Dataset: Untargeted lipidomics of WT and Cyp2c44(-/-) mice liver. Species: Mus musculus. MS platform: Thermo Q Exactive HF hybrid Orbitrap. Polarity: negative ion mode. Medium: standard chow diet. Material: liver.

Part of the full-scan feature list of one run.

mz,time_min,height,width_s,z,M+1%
517.2298,1.51,1.2e6,16,1,29
355.1411,1.51,1.2e6,12,-,-
445.2450,1.51,1.1e6,19,1,23
269.1033,1.51,1.1e6,10,-,-
493.2301,1.51,1.1e6,16,-,-
445.1723,1.51,1.1e6,12,-,-
413.1826,1.51,1.1e6,18,1,24
519.2457,1.51,1.1e6,19,1,28
297.0989,1.51,1.1e6,9,-,-
253.1084,1.51,1.1e6,10,-,-
369.1563,1.51,1.1e6,12,-,-
341.1251,1.51,1.1e6,11,-,-
285.0985,1.51,1.0e6,10,-,-
343.1769,1.51,1.0e6,21,-,-
529.2290,1.51,9.5e5,15,1,27
419.1580,1.51,9.3e5,9,-,-
487.1823,1.51,9.1e5,13,-,-
389.2191,1.51,9.0e5,17,-,-
547.2406,1.51,8.7e5,15,-,-
549.2562,1.51,8.6e5,20,-,-
317.1975,1.51,8.6e5,8,-,-
333.1927,1.51,8.6e5,9,-,-
393.1787,1.51,8.5e5,10,-,-
225.0771,1.51,8.5e5,9,-,-
471.1869,1.51,8.5e5,16,-,-
455.1924,1.51,8.4e5,18,-,-
427.1611,1.51,8.4e5,12,-,-
325.1303,1.51,8.3e5,12,-,-
349.1874,1.51,8.2e5,9,-,-
515.2137,1.51,8.1e5,16,-,-
501.1983,1.51,8.1e5,12,-,-
463.2562,1.51,8.0e5,17,-,-
475.1827,1.51,7.9e5,12,-,-
259.1552,1.51,7.8e5,8,-,-
477.1990,1.51,7.7e5,15,-,-
371.2082,1.51,7.7e5,19,-,-
255.1241,1.51,7.7e5,13,-,-
321.0752,1.51,7.7e5,9,-,-
499.2182,1.51,7.5e5,16,-,-
559.2392,1.51,7.3e5,13,-,-
441.1769,1.51,7.2e5,12,-,-
443.1560,1.51,7.1e5,10,-,-
327.1096,1.51,7.0e5,10,-,-
313.1666,1.51,6.8e5,18,-,-
429.1399,1.51,6.7e5,12,-,-
295.1197,1.51,6.7e5,10,-,-
211.0979,1.51,6.6e5,18,-,-
355.1772,1.51,6.6e5,19,-,-
319.1768,1.51,6.5e5,11,-,-
413.1460,1.51,6.4e5,12,-,-
291.1455,1.51,6.4e5,10,-,-
545.2242,1.51,6.4e5,18,-,-
437.2045,1.51,6.3e5,11,-,-
335.1720,1.51,6.3e5,9,-,-
351.0859,1.51,6.3e5,10,-,-
379.1983,1.51,6.2e5,11,-,-
421.2453,1.51,6.2e5,17,-,-
479.2147,1.51,6.0e5,18,-,-
469.2069,1.51,6.0e5,18,-,-
533.2252,1.51,6.0e5,16,-,-
407.2297,1.51,6.0e5,15,-,-
557.2227,1.51,5.8e5,13,-,-
307.0961,1.51,5.7e5,11,-,-
383.1353,1.51,5.6e5,11,-,-
231.1240,1.51,5.5e5,11,-,-
411.1664,1.51,5.4e5,15,-,-
461.1673,1.51,5.4e5,10,-,-
531.2097,1.51,5.2e5,15,-,-
463.1834,1.51,5.1e5,10,-,-
391.2346,1.51,5.0e5,10,-,-
527.2125,1.51,4.9e5,15,-,-
225.1135,1.51,4.9e5,19,-,-
277.1298,1.51,4.9e5,11,-,-
245.1395,1.51,4.9e5,11,-,-
481.2294,1.51,4.9e5,18,-,-
571.2385,1.51,4.7e5,13,-,-
379.1626,1.51,4.7e5,10,-,-
519.2097,1.51,4.7e5,12,-,-
451.2199,1.51,4.7e5,16,-,-
513.1969,1.51,4.6e5,16,-,-
499.1815,1.51,4.6e5,12,-,-
369.1196,1.51,4.4e5,9,-,-
379.1170,1.51,4.4e5,12,-,-
517.1940,1.51,4.4e5,13,-,-
521.2253,1.51,4.3e5,16,-,-
353.1244,1.51,4.2e5,11,-,-
485.1654,1.51,4.2e5,17,-,-
615.2658,1.51,4.1e5,13,-,-
547.2940,1.51,4.1e5,8,-,-
601.2497,1.51,4.0e5,16,-,-
577.3234,1.51,4.0e5,24,-,-
543.2084,1.51,4.0e5,17,-,-
505.1939,1.51,4.0e5,13,-,-
529.1936,1.51,4.0e5,12,-,-
261.1345,1.51,3.9e5,9,-,-
483.1853,1.51,3.9e5,17,-,-
469.1702,1.51,3.9e5,17,-,-
425.1824,1.51,3.9e5,18,-,-
471.2415,1.51,3.8e5,4,-,-
575.2345,1.51,3.7e5,16,-,-
